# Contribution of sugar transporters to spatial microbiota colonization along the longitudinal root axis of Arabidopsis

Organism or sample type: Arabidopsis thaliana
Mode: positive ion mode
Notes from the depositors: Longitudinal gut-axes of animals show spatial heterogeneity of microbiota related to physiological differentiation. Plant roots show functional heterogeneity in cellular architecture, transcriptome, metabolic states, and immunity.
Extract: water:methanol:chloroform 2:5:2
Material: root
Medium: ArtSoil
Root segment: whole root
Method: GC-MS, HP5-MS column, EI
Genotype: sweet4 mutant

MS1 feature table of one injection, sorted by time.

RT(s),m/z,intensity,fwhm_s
840,333.1,8.8e3,2
840,116.0,3.9e3,3
840,141.0,2.8e3,3
840,319.1,6.6e3,2
840,259.0,4.2e3,3
840,245.1,4.1e3,3
840,304.1,2.2e3,2
841,305.1,1.7e4,2
841,183.0,1.7e4,2
841,257.0,1.7e4,2
841,133.0,1.5e4,2
841,129.0,1.4e4,2
841,221.1,1.2e4,2
841,231.1,1.0e4,2
841,67.0,7.8e3,2
841,285.0,7.1e3,2
841,185.0,5.7e3,2
841,115.0,5.5e3,3
841,258.1,5.2e3,3
841,301.1,5.2e3,2
841,229.1,5.2e3,2
841,303.1,5.2e3,2
841,215.0,4.7e3,2
841,190.0,3.2e3,3
841,163.0,2.8e3,2
841,201.0,2.5e3,3
841,143.0,6.3e3,3
841,150.0,3.2e3,3
841,99.0,2.6e3,3
841,437.2,2.5e3,2
841,331.0,2.2e3,2
841,171.0,2.9e3,3
844,110.0,2.6e3,4
845,160.1,3.1e3,2
845,285.2,1.8e4,2
845,258.2,1.1e4,2
845,129.0,8.8e3,2
845,132.0,7.8e3,2
845,201.1,2.9e3,2
845,117.0,1.9e4,4
